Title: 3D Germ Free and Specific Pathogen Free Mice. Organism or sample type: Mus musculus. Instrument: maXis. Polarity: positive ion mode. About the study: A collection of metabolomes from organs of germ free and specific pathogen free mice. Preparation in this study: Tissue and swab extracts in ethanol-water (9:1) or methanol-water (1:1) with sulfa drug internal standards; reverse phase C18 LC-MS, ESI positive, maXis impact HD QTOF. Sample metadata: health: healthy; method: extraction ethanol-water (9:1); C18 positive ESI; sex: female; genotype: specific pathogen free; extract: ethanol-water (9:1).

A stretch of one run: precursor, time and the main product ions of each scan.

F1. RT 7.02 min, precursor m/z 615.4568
165.1671 : 12, 184.0742 : 32, 185.0766 : 15, 195.0081 : 14, 201.1102 : 14, 223.0451 : 13, 301.2143 : 47, 310.3089 : 18, 319.2225 : 100, 320.2271 : 42, 320.2648 : 13, 321.2377 : 19, 354.1818 : 15, 479.3349 : 14

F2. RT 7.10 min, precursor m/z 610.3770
121.0952 : 12, 137.0578 : 14, 184.0724 : 100, 184.1035 : 18, 185.0803 : 15, 205.0979 : 15, 220.0800 : 16, 242.2844 : 28, 256.2629 : 12, 259.0869 : 12, 348.9670 : 12, 449.3193 : 12, 608.3291 : 14, 608.3772 : 12

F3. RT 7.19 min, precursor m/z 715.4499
86.0902 : 7, 129.0554 : 8, 133.0651 : 8, 184.0722 : 21, 185.0832 : 7, 216.1317 : 6, 321.1427 : 14, 365.1859 : 7, 369.2580 : 6, 421.2305 : 100, 421.3194 : 11, 422.2354 : 15, 423.2476 : 13, 683.3622 : 6

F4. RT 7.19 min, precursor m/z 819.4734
184.0733 : 44, 185.0748 : 21, 229.1447 : 16, 313.2642 : 10, 421.2339 : 100, 422.2324 : 41, 498.1508 : 13, 512.2289 : 11, 526.2479 : 11, 575.3230 : 13, 577.1315 : 11, 663.3949 : 11, 726.9749 : 11, 784.4242 : 11

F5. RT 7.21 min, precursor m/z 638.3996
151.0774 : 14, 184.0737 : 100, 185.0769 : 28, 198.0957 : 15, 231.0782 : 16, 244.1426 : 21, 249.2504 : 13, 330.9471 : 15, 399.2472 : 17, 460.9348 : 13, 462.9984 : 19, 479.3469 : 14, 619.3959 : 13, 636.4337 : 18

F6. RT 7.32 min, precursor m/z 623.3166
184.0735 : 100, 211.0996 : 11, 265.0068 : 24, 283.0176 : 24, 313.2709 : 13, 341.3041 : 33, 342.0429 : 13, 349.2344 : 20, 443.2488 : 21, 449.3279 : 13, 461.2685 : 25, 586.3414 : 12, 620.3839 : 14, 623.3141 : 38

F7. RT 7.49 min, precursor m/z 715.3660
87.0427 : 25, 104.1222 : 17, 109.0971 : 18, 112.1285 : 23, 172.0796 : 16, 184.0736 : 52, 210.1766 : 16, 313.2926 : 20, 337.2806 : 17, 341.3077 : 50, 421.2297 : 17, 455.3346 : 100, 456.3437 : 30, 546.3505 : 16

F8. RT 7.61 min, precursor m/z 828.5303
81.0336 : 16, 117.0951 : 16, 173.1240 : 13, 184.0737 : 100, 265.0758 : 16, 350.7482 : 13, 514.3365 : 12, 574.7079 : 15, 587.5696 : 12, 752.2690 : 11, 789.3478 : 12, 813.0749 : 12, 825.9526 : 19, 826.5231 : 12

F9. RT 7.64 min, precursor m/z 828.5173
184.0741 : 100, 184.1055 : 15, 185.0733 : 11, 208.1153 : 12, 209.0139 : 11, 229.1574 : 11, 287.1596 : 19, 337.2585 : 12, 350.3016 : 10, 395.0889 : 11, 447.3372 : 10, 486.3446 : 12, 623.4199 : 10, 811.5737 : 12

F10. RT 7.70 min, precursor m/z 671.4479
154.1620 : 14, 155.0072 : 11, 184.0734 : 22, 207.1700 : 16, 211.0910 : 12, 266.1482 : 12, 322.2502 : 13, 342.3156 : 12, 347.2222 : 100, 348.2238 : 18, 350.3053 : 11, 477.3579 : 14, 484.3695 : 13, 669.3422 : 12

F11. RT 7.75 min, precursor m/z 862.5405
179.9113 : 13, 184.0738 : 100, 185.1346 : 14, 186.0825 : 12, 203.1555 : 13, 313.2678 : 12, 341.3080 : 11, 408.2596 : 12, 544.4656 : 12, 591.3923 : 12, 652.4481 : 13, 845.5374 : 15, 860.5241 : 13, 862.5296 : 12

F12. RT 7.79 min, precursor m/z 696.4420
109.1489 : 12, 160.0343 : 11, 184.0730 : 100, 184.1006 : 19, 185.0749 : 19, 289.0964 : 13, 439.3409 : 17, 440.3369 : 17, 473.3253 : 11, 557.3660 : 13, 646.4108 : 29, 647.3951 : 12, 678.6210 : 11, 680.3413 : 12

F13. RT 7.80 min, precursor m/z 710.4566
149.1582 : 15, 184.0717 : 100, 198.0173 : 17, 228.1592 : 14, 339.1335 : 15, 341.2968 : 18, 447.2990 : 14, 450.3690 : 28, 517.3701 : 16, 539.3654 : 14, 569.3636 : 16, 660.4249 : 34, 707.4944 : 23, 708.4969 : 24

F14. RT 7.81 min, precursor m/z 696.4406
117.0671 : 13, 141.0511 : 14, 175.0280 : 16, 184.0740 : 100, 185.0750 : 13, 243.7419 : 13, 278.1396 : 14, 305.2206 : 13, 341.3000 : 20, 427.0385 : 14, 439.3476 : 24, 468.3430 : 13, 514.3812 : 15, 646.4070 : 27

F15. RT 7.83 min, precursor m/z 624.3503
136.9289 : 10, 179.1440 : 11, 184.0738 : 100, 217.1057 : 11, 253.0431 : 10, 341.2995 : 15, 347.2167 : 10, 353.1868 : 11, 365.2729 : 11, 439.3377 : 19, 463.3420 : 13, 464.3488 : 17, 484.3687 : 14, 622.4063 : 17

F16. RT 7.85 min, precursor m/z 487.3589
124.9981 : 13, 161.9991 : 11, 169.0471 : 11, 183.0443 : 15, 184.1270 : 12, 225.0443 : 15, 255.2298 : 12, 265.0498 : 11, 335.1795 : 13, 369.1853 : 12, 379.9107 : 12, 427.2112 : 11, 449.2899 : 12, 487.3610 : 100

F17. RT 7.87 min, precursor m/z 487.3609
95.0877 : 12, 155.0122 : 12, 164.9168 : 12, 166.0778 : 11, 206.1042 : 11, 296.8128 : 12, 303.0715 : 12, 305.2209 : 14, 327.2007 : 12, 338.1572 : 12, 389.0511 : 12, 454.1107 : 11, 466.2336 : 12, 487.3608 : 100

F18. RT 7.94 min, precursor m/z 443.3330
97.1063 : 10, 100.8719 : 7, 114.8558 : 7, 124.9935 : 10, 137.1359 : 7, 154.9971 : 10, 176.9794 : 8, 186.9754 : 8, 221.1044 : 10, 313.2919 : 9, 343.2126 : 7, 425.6797 : 9, 437.6524 : 8, 443.3351 : 100

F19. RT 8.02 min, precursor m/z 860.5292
105.0205 : 12, 125.0024 : 13, 165.0673 : 14, 184.0726 : 100, 185.0857 : 15, 197.2404 : 14, 564.2571 : 12, 565.3579 : 12, 603.4360 : 12, 609.4277 : 12, 659.4679 : 12, 843.4994 : 18, 858.5773 : 13, 860.5313 : 29

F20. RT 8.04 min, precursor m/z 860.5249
99.0455 : 14, 146.0213 : 11, 184.0737 : 100, 210.0987 : 10, 316.2477 : 10, 322.9178 : 12, 430.1501 : 11, 449.2522 : 10, 509.2415 : 11, 536.3647 : 12, 559.1226 : 10, 604.3598 : 10, 606.3700 : 10, 685.4684 : 12

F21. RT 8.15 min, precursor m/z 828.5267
93.0709 : 9, 184.0729 : 100, 216.9214 : 10, 240.0506 : 9, 281.1614 : 10, 305.2867 : 9, 351.2509 : 16, 355.2148 : 9, 371.1511 : 10, 380.1122 : 12, 475.2516 : 10, 605.4645 : 10, 767.4084 : 11, 812.5364 : 10

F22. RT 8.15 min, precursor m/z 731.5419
87.0445 : 14, 131.9849 : 12, 184.0730 : 65, 215.2237 : 11, 270.0049 : 13, 293.2208 : 12, 307.2279 : 12, 338.8007 : 10, 375.2447 : 12, 377.2671 : 100, 378.2719 : 28, 379.3182 : 11, 379.8759 : 13, 674.3862 : 11

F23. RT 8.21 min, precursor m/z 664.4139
125.0026 : 16, 184.0736 : 100, 185.0756 : 9, 226.8672 : 8, 235.1208 : 8, 335.1955 : 10, 341.2935 : 9, 349.2830 : 8, 351.2510 : 12, 397.3681 : 10, 481.3880 : 8, 502.0762 : 8, 504.3906 : 9, 517.1718 : 10

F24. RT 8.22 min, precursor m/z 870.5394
86.0957 : 11, 110.9779 : 10, 140.0661 : 14, 184.0741 : 100, 185.0832 : 10, 287.1461 : 11, 392.9346 : 10, 510.2874 : 10, 591.3293 : 11, 640.4094 : 10, 712.4909 : 10, 835.5195 : 13, 868.5233 : 15, 868.5765 : 12

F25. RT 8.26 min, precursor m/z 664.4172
86.0948 : 8, 135.0837 : 8, 142.0872 : 8, 184.0719 : 100, 185.0761 : 11, 186.0716 : 9, 186.1177 : 8, 229.1484 : 10, 323.1895 : 12, 331.2150 : 10, 342.3034 : 11, 359.2464 : 8, 412.1689 : 8, 481.3875 : 19

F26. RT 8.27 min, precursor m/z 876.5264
147.1164 : 10, 184.0719 : 100, 273.1860 : 12, 305.2418 : 9, 307.1897 : 12, 322.3538 : 10, 327.0030 : 11, 341.3143 : 10, 478.3380 : 11, 641.5166 : 9, 719.4802 : 10, 822.5972 : 10, 874.5683 : 15, 876.5162 : 12

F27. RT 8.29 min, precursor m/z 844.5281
135.1160 : 11, 159.0399 : 11, 175.1254 : 10, 184.0732 : 100, 185.1075 : 9, 341.3049 : 12, 371.3082 : 9, 480.3310 : 9, 518.3159 : 10, 643.3300 : 10, 671.4882 : 12, 784.5687 : 10, 842.5118 : 15, 844.5256 : 10

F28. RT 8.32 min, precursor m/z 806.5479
86.0994 : 13, 104.1018 : 10, 126.8562 : 9, 136.0859 : 12, 184.0736 : 100, 202.1225 : 10, 256.1453 : 11, 423.8283 : 10, 497.3479 : 16, 549.3370 : 10, 650.4519 : 17, 769.1826 : 13, 804.5357 : 15, 806.5542 : 19

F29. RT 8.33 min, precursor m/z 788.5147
61.9976 : 11, 113.0502 : 13, 148.1259 : 12, 155.1805 : 12, 184.0733 : 100, 185.0711 : 11, 186.0906 : 11, 245.9600 : 10, 293.8919 : 10, 299.1938 : 10, 349.2793 : 11, 605.5505 : 12, 770.5159 : 12, 771.2298 : 11

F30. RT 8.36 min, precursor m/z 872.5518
92.1031 : 13, 121.0647 : 14, 149.0977 : 14, 184.0734 : 100, 219.1288 : 13, 222.0901 : 13, 313.3206 : 14, 556.0764 : 14, 686.1038 : 13, 709.4645 : 13, 816.5026 : 13, 852.1572 : 13, 870.5406 : 14, 872.5573 : 29

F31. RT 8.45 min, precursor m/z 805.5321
139.0307 : 13, 184.0733 : 100, 185.0738 : 14, 187.0791 : 13, 216.1202 : 13, 318.1209 : 16, 322.9324 : 13, 365.1977 : 14, 516.2549 : 13, 535.3667 : 13, 646.4960 : 14, 691.3366 : 13, 788.5391 : 13, 805.5341 : 20

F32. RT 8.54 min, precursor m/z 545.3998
101.0198 : 12, 111.9033 : 12, 161.1351 : 12, 162.0474 : 12, 239.2384 : 13, 295.1577 : 12, 339.2036 : 11, 397.3088 : 13, 425.8938 : 14, 511.3433 : 12, 516.4625 : 11, 541.8528 : 10, 543.5292 : 10, 545.3995 : 100

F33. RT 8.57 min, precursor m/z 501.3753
167.0347 : 11, 176.0765 : 11, 176.9877 : 15, 230.1335 : 11, 329.0119 : 15, 330.7991 : 11, 372.8613 : 13, 387.0580 : 11, 393.2459 : 11, 444.3070 : 13, 457.2763 : 14, 498.9232 : 11, 499.1941 : 11, 501.3776 : 100

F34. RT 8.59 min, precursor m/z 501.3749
87.0426 : 8, 107.0552 : 8, 130.1008 : 9, 134.1726 : 8, 186.9511 : 11, 187.1115 : 11, 197.8412 : 8, 270.2727 : 7, 369.2960 : 9, 383.0050 : 10, 419.1067 : 7, 420.1858 : 11, 492.1967 : 11, 501.3739 : 100

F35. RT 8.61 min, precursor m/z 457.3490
124.9136 : 17, 181.1585 : 15, 189.1591 : 10, 231.1356 : 11, 263.2407 : 8, 264.0863 : 8, 267.1251 : 10, 303.1440 : 11, 344.2227 : 9, 394.8991 : 9, 448.6666 : 9, 453.2213 : 11, 455.3042 : 8, 457.3461 : 100

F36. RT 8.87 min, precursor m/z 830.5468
98.9466 : 5, 171.0743 : 5, 184.0724 : 100, 185.0801 : 12, 213.1436 : 6, 297.1805 : 8, 339.1960 : 5, 452.4092 : 5, 478.3248 : 5, 647.4914 : 5, 693.4175 : 5, 814.5556 : 7, 828.5309 : 14, 830.5510 : 10

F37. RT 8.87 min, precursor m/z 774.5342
133.1063 : 8, 184.0725 : 100, 184.1001 : 9, 185.0787 : 17, 186.0797 : 9, 242.2888 : 10, 353.1722 : 8, 436.0990 : 9, 449.3195 : 8, 483.3724 : 10, 756.5137 : 12, 771.5994 : 9, 772.5151 : 10, 774.5435 : 10

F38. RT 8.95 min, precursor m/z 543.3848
117.0995 : 9, 121.0669 : 9, 166.0189 : 10, 254.7507 : 10, 284.2699 : 11, 287.1537 : 10, 311.3076 : 9, 376.0732 : 9, 406.6625 : 10, 457.2805 : 13, 485.2624 : 9, 487.2832 : 16, 504.2745 : 10, 543.3843 : 100

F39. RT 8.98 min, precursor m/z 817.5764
113.9418 : 3, 125.0026 : 5, 184.0725 : 100, 185.0776 : 17, 289.2215 : 3, 630.4676 : 10, 672.4909 : 3, 674.5002 : 4, 754.4677 : 4, 798.5721 : 4, 800.5771 : 4, 813.5402 : 6, 814.5567 : 4, 817.5715 : 4

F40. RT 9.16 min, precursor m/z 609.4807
151.1116 : 9, 170.9936 : 8, 184.9019 : 10, 231.0962 : 9, 244.8729 : 9, 327.2258 : 100, 328.2289 : 27, 331.1749 : 7, 449.2982 : 7, 477.3511 : 7, 523.3558 : 7, 541.3802 : 7, 595.5443 : 8, 607.3625 : 17

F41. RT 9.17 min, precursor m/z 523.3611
111.1119 : 16, 140.0778 : 14, 211.0959 : 24, 220.9065 : 13, 239.1613 : 13, 239.2320 : 12, 240.2662 : 14, 242.2794 : 13, 268.1202 : 17, 340.0092 : 13, 349.0042 : 13, 393.1195 : 12, 407.3440 : 12, 523.3647 : 100

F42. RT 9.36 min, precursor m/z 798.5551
175.1281 : 9, 184.0730 : 100, 184.1033 : 13, 185.0775 : 14, 187.0736 : 11, 190.9021 : 10, 201.1178 : 10, 263.2505 : 10, 419.2291 : 9, 459.2338 : 10, 639.5021 : 9, 644.5612 : 9, 782.5526 : 13, 795.5707 : 9

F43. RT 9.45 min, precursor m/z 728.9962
184.0710 : 13, 210.1101 : 10, 215.1485 : 10, 244.1660 : 9, 261.1516 : 9, 278.1861 : 8, 460.2521 : 9, 543.4035 : 9, 545.3468 : 10, 685.4294 : 100, 686.4399 : 69, 686.5020 : 10, 687.4492 : 19, 728.9986 : 31

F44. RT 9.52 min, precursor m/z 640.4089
138.9041 : 30, 181.9489 : 26, 200.1220 : 41, 203.1238 : 51, 221.1403 : 26, 258.1570 : 27, 261.1680 : 45, 284.8201 : 27, 287.1783 : 26, 291.1688 : 28, 390.1735 : 29, 573.0085 : 26, 576.4397 : 28, 640.4064 : 100

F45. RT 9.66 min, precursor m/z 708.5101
120.0649 : 15, 410.7693 : 15, 424.3153 : 15, 439.1996 : 16, 495.2616 : 41, 496.2687 : 14, 551.3254 : 100, 552.3270 : 50, 607.3903 : 98, 608.3939 : 41, 608.4565 : 15, 663.4484 : 89, 664.4564 : 94, 665.4699 : 30

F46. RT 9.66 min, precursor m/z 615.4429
87.0426 : 11, 199.0985 : 11, 201.0527 : 9, 227.1185 : 10, 284.2663 : 10, 312.2984 : 11, 343.1686 : 9, 408.3153 : 9, 446.7148 : 9, 540.7236 : 12, 573.3835 : 10, 594.9015 : 9, 613.3648 : 10, 615.4406 : 100

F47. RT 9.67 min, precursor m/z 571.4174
87.0426 : 6, 89.0590 : 7, 117.0865 : 7, 167.1656 : 9, 233.1162 : 6, 276.2729 : 6, 284.2730 : 9, 341.3005 : 11, 342.7710 : 7, 346.0728 : 8, 527.3813 : 8, 569.3162 : 10, 569.3888 : 12, 571.4144 : 100

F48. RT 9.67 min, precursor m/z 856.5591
45.9620 : 16, 125.0002 : 12, 163.1498 : 12, 170.0306 : 18, 184.0732 : 100, 186.0741 : 14, 194.1288 : 14, 197.1707 : 12, 430.9457 : 12, 685.4290 : 19, 686.4466 : 14, 838.6201 : 12, 852.5056 : 14, 856.5682 : 24

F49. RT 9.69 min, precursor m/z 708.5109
439.2050 : 15, 495.2650 : 39, 496.2618 : 14, 551.3282 : 100, 552.3335 : 37, 553.3509 : 13, 607.3933 : 86, 608.3876 : 32, 608.4692 : 16, 609.3950 : 11, 663.4507 : 85, 664.4577 : 22, 665.4539 : 13, 687.4859 : 12

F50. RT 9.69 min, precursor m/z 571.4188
136.1647 : 7, 184.0785 : 6, 198.9893 : 7, 276.1211 : 6, 279.2348 : 11, 284.7996 : 7, 291.8608 : 7, 343.7840 : 5, 366.1398 : 5, 399.8007 : 6, 434.3074 : 7, 521.3251 : 7, 531.5002 : 5, 571.4167 : 100

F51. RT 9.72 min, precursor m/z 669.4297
52.0459 : 42, 200.1209 : 71, 203.1277 : 48, 229.1368 : 42, 256.2187 : 40, 256.3141 : 45, 323.1716 : 48, 404.8367 : 46, 415.2426 : 51, 475.2779 : 63, 485.3370 : 40, 609.3962 : 45, 667.4623 : 49, 669.4309 : 100

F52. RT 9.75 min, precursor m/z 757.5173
99.0574 : 19, 117.0919 : 29, 184.0735 : 52, 186.1222 : 29, 186.1503 : 19, 206.1413 : 22, 228.8085 : 21, 233.1768 : 21, 258.1650 : 26, 273.1835 : 19, 429.2825 : 22, 607.3880 : 22, 737.4938 : 18, 757.5163 : 100

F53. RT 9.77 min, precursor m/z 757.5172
117.0903 : 49, 175.1325 : 24, 184.0734 : 44, 186.1227 : 55, 209.1317 : 31, 302.7117 : 30, 322.2323 : 20, 330.2027 : 23, 367.2667 : 22, 434.9375 : 21, 592.6738 : 22, 647.9366 : 25, 755.1888 : 22, 757.5197 : 100

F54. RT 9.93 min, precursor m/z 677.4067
87.0427 : 18, 251.9978 : 10, 292.3026 : 11, 373.2068 : 11, 439.2041 : 14, 495.2643 : 71, 496.2695 : 10, 551.3262 : 100, 552.3311 : 20, 607.3917 : 58, 608.3883 : 24, 663.4526 : 46, 664.4546 : 27, 677.4068 : 24

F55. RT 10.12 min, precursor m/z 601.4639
100.0811 : 12, 175.1337 : 12, 181.9169 : 12, 289.1780 : 12, 315.1640 : 14, 376.3129 : 11, 409.4500 : 14, 432.1568 : 12, 433.3105 : 11, 501.6584 : 13, 557.4233 : 15, 559.0155 : 16, 599.3574 : 17, 601.4586 : 100

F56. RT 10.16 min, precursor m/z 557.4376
87.0483 : 14, 158.9650 : 12, 163.1476 : 11, 190.9023 : 13, 193.0064 : 12, 251.1216 : 15, 285.8073 : 15, 289.1339 : 12, 302.9646 : 13, 342.7607 : 11, 486.3320 : 16, 515.4333 : 11, 531.8403 : 14, 557.4345 : 100

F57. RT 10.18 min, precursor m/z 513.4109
82.9542 : 9, 87.0463 : 7, 109.1011 : 9, 176.0789 : 9, 219.9355 : 8, 257.2759 : 7, 263.2341 : 10, 280.8614 : 8, 330.1591 : 7, 363.8004 : 10, 381.8193 : 10, 491.4604 : 7, 511.2753 : 7, 513.4106 : 100

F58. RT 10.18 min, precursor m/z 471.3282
82.0748 : 11, 184.8845 : 16, 190.9101 : 10, 193.1248 : 9, 195.1078 : 7, 232.0128 : 9, 277.2088 : 9, 354.9974 : 8, 366.9656 : 10, 385.1593 : 6, 428.3089 : 7, 441.4076 : 8, 469.3847 : 100, 471.3285 : 30

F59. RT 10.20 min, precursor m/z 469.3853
95.0836 : 10, 97.1043 : 15, 132.0944 : 10, 175.0305 : 9, 184.0647 : 10, 281.1710 : 12, 291.3037 : 10, 305.0501 : 11, 336.3240 : 10, 436.3017 : 13, 449.4410 : 9, 457.7473 : 10, 467.3712 : 9, 469.3856 : 100

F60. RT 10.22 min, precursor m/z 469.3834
85.1006 : 11, 135.0050 : 10, 162.9055 : 9, 218.9224 : 8, 270.2362 : 9, 271.2505 : 12, 278.1527 : 11, 385.1785 : 9, 425.2983 : 11, 434.3940 : 9, 467.2453 : 9, 467.3606 : 9, 467.8051 : 9, 469.3844 : 100

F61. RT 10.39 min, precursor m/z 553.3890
128.9765 : 16, 148.9813 : 15, 161.0999 : 19, 184.8914 : 16, 204.1286 : 15, 295.2295 : 15, 313.3313 : 19, 318.9972 : 16, 446.7114 : 15, 550.6224 : 19, 551.3588 : 32, 551.6259 : 30, 551.7420 : 23, 553.3889 : 100

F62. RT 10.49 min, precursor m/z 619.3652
80.9477 : 13, 224.0940 : 15, 284.8169 : 14, 292.2004 : 14, 300.8571 : 16, 323.1892 : 15, 346.7981 : 16, 392.9500 : 13, 419.2165 : 16, 473.3423 : 13, 575.3512 : 13, 600.5197 : 16, 616.5792 : 26, 619.3658 : 100

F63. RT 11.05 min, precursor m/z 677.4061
87.0482 : 14, 179.1147 : 14, 200.1208 : 18, 242.2453 : 14, 313.1801 : 39, 314.1688 : 14, 327.8083 : 14, 423.2758 : 15, 439.1676 : 14, 553.3889 : 19, 554.3885 : 17, 554.9606 : 13, 675.4341 : 17, 677.4033 : 100

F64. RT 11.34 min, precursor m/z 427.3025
90.9782 : 13, 148.9786 : 8, 158.9662 : 24, 165.0111 : 9, 188.9131 : 15, 210.0467 : 8, 226.9490 : 12, 242.8459 : 8, 277.1426 : 8, 294.8943 : 10, 314.8421 : 10, 319.0179 : 8, 321.1696 : 9, 427.3038 : 100

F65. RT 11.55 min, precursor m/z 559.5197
158.9875 : 10, 184.8860 : 15, 201.0869 : 11, 216.9241 : 10, 226.9493 : 32, 233.0832 : 10, 326.8809 : 11, 330.8535 : 15, 423.0148 : 11, 532.2206 : 10, 534.9987 : 10, 557.4493 : 19, 557.4979 : 14, 559.5167 : 100

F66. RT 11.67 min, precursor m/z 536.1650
147.0656 : 23, 149.0439 : 33, 150.0506 : 17, 162.0548 : 11, 281.0513 : 44, 282.0515 : 16, 299.0594 : 100, 300.0614 : 12, 301.0598 : 14, 326.9671 : 13, 344.9798 : 22, 359.0227 : 19, 359.2121 : 11, 416.0294 : 21

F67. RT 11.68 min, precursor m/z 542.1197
102.0874 : 48, 118.0867 : 40, 240.2508 : 42, 254.9822 : 45, 256.2656 : 48, 257.2695 : 69, 262.8988 : 39, 284.2953 : 48, 300.0595 : 40, 311.2924 : 83, 313.3098 : 40, 466.2762 : 40, 540.5315 : 55, 542.1182 : 100

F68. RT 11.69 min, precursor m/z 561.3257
90.9790 : 19, 147.0826 : 14, 152.9131 : 17, 183.0605 : 12, 191.0257 : 13, 266.9888 : 15, 269.0325 : 14, 361.2346 : 13, 404.7606 : 14, 515.3188 : 21, 515.4914 : 13, 559.3787 : 100, 559.5172 : 83, 561.3225 : 81

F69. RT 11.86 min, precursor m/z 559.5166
135.0095 : 19, 176.0635 : 21, 216.9262 : 20, 219.0613 : 17, 226.9517 : 18, 287.0858 : 17, 323.0612 : 19, 350.9163 : 17, 356.9484 : 19, 510.0814 : 17, 516.3202 : 17, 553.2353 : 24, 557.4405 : 26, 559.5147 : 100

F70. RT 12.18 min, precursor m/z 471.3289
90.9902 : 15, 134.9998 : 14, 158.9619 : 13, 163.0023 : 14, 178.9895 : 10, 189.0167 : 10, 190.1964 : 12, 221.1130 : 11, 231.9670 : 11, 287.1724 : 13, 307.1959 : 11, 383.2654 : 11, 413.0037 : 11, 471.3291 : 100

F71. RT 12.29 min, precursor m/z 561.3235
90.9745 : 14, 173.0481 : 15, 216.9184 : 13, 226.9559 : 21, 292.9553 : 14, 310.8586 : 14, 326.9380 : 14, 327.2256 : 13, 419.1473 : 14, 457.2954 : 14, 515.3181 : 16, 559.3787 : 100, 559.5218 : 86, 561.3284 : 66

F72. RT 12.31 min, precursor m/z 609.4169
144.0013 : 10, 162.9943 : 11, 204.9845 : 11, 242.9394 : 10, 286.8367 : 11, 301.1475 : 10, 371.1633 : 9, 407.1643 : 11, 528.0332 : 10, 555.0135 : 10, 588.3792 : 12, 606.2682 : 13, 607.3602 : 11, 609.4195 : 100

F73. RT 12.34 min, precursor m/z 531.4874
90.9759 : 19, 104.9962 : 12, 135.0029 : 11, 158.9635 : 15, 162.0512 : 19, 182.8966 : 11, 204.0717 : 14, 226.9541 : 20, 226.9931 : 12, 237.0054 : 11, 253.1385 : 11, 270.9893 : 13, 463.0973 : 11, 531.4843 : 100

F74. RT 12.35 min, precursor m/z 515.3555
176.0643 : 15, 177.1173 : 14, 185.8928 : 14, 191.0423 : 14, 271.1201 : 15, 296.0874 : 16, 318.7877 : 19, 322.9431 : 14, 426.8010 : 15, 470.3177 : 24, 473.3386 : 15, 511.3479 : 14, 513.4853 : 15, 515.3553 : 100

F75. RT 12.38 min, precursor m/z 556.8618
59.0426 : 53, 91.9524 : 61, 177.1156 : 55, 216.9223 : 100, 226.9473 : 69, 244.9635 : 58, 256.9638 : 60, 259.1448 : 62, 300.9402 : 57, 341.6683 : 58, 375.8344 : 58, 472.9753 : 57, 474.3207 : 65, 477.8253 : 55

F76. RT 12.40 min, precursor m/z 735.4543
87.0476 : 26, 216.9363 : 21, 218.9288 : 22, 226.9531 : 83, 284.8067 : 19, 308.8820 : 18, 344.8911 : 21, 395.8245 : 17, 501.0927 : 17, 600.0234 : 19, 610.7006 : 21, 673.0198 : 25, 733.4860 : 17, 735.4592 : 100

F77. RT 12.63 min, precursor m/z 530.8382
140.9806 : 15, 158.9631 : 37, 185.8875 : 12, 226.9519 : 100, 260.9434 : 14, 266.8593 : 12, 268.9677 : 17, 270.9763 : 13, 319.0471 : 14, 357.1512 : 13, 424.8119 : 12, 486.4373 : 13, 520.3825 : 17, 529.1711 : 13

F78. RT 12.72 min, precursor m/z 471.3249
134.0229 : 13, 156.9858 : 9, 158.9565 : 12, 264.8976 : 12, 266.8521 : 11, 280.9879 : 10, 287.1727 : 12, 307.0151 : 10, 343.8170 : 10, 371.2313 : 12, 379.9647 : 11, 387.0005 : 9, 432.9783 : 10, 471.3300 : 100

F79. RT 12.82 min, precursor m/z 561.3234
90.9779 : 17, 119.0847 : 12, 158.9648 : 18, 172.0117 : 14, 255.0586 : 13, 289.9759 : 12, 445.2335 : 12, 457.2710 : 12, 458.4163 : 12, 516.3332 : 12, 540.7289 : 12, 559.3824 : 40, 559.5153 : 65, 561.3228 : 100

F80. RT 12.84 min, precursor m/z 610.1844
147.0646 : 32, 149.0444 : 44, 221.0861 : 51, 239.0952 : 58, 240.0940 : 34, 241.0927 : 26, 266.9977 : 27, 285.0178 : 76, 299.0652 : 40, 355.0703 : 100, 356.0743 : 40, 357.0685 : 46, 415.0334 : 28, 418.9943 : 34

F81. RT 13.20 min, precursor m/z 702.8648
90.9764 : 12, 158.9650 : 19, 158.9850 : 13, 164.0094 : 8, 226.9523 : 100, 252.8760 : 6, 294.9352 : 6, 362.9254 : 46, 364.9697 : 6, 381.9753 : 6, 386.8665 : 5, 430.9107 : 20, 451.2899 : 6, 669.4559 : 6

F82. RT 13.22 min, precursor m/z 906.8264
158.9657 : 14, 158.9924 : 20, 226.9500 : 100, 275.2929 : 17, 292.9080 : 15, 314.2820 : 14, 362.9247 : 70, 430.8143 : 15, 430.9135 : 40, 436.8426 : 15, 449.9521 : 17, 498.9006 : 58, 634.8794 : 15, 840.5887 : 18
